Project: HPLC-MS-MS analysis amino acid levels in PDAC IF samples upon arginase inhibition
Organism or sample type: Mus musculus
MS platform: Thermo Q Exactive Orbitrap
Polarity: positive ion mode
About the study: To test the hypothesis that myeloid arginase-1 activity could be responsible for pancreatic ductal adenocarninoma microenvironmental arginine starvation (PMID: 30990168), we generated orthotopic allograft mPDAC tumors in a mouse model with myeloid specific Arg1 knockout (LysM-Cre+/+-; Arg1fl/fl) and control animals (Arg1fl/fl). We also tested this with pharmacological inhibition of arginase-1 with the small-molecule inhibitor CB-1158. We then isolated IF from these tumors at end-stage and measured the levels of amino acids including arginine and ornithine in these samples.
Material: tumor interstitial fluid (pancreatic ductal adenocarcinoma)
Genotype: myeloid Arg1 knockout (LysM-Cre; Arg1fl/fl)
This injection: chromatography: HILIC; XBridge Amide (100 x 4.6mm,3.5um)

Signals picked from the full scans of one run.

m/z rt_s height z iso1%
126.683 474 2.0e5 - -
413.995 474 1.6e5 - -
288.992 474 1.6e5 - -
75.057 474 1.3e5 - -
103.614 474 1.2e5 - -
457.530 474 1.1e5 - -
84.044 474 9.2e4 - -
288.983 474 9.2e4 - -
264.032 474 9.1e4 - -
182.048 474 8.7e4 - -
126.037 475 7.1e5 - -
126.074 475 6.9e5 - -
80.963 475 2.3e5 - -
104.135 475 1.9e5 - -
396.022 475 9.6e4 - -
119.016 477 1.1e5 - -
295.128 478 2.7e5 - -
133.061 478 2.6e5 - -
105.074 478 2.6e5 - -
257.116 478 2.5e5 - -
185.059 478 2.5e5 - -
144.048 478 2.0e5 - -
144.045 478 1.9e5 - -
104.078 478 1.8e5 - -
399.035 478 1.8e5 - -
186.054 478 1.8e5 - -
264.133 478 1.7e5 - -
184.075 478 1.5e5 - -
62.758 478 9.5e4 - -
160.116 478 9.3e4 - -
64.969 478 9.1e4 - -
359.314 478 5.4e4 - -
261.144 480 5.9e5 - -
104.145 480 3.8e5 - -
416.003 480 2.0e5 - -
183.043 480 1.3e5 - -
115.050 480 8.9e4 - -
104.084 480 7.2e4 - -
117.068 481 8.9e5 1 11
447.346 481 1.6e5 - -
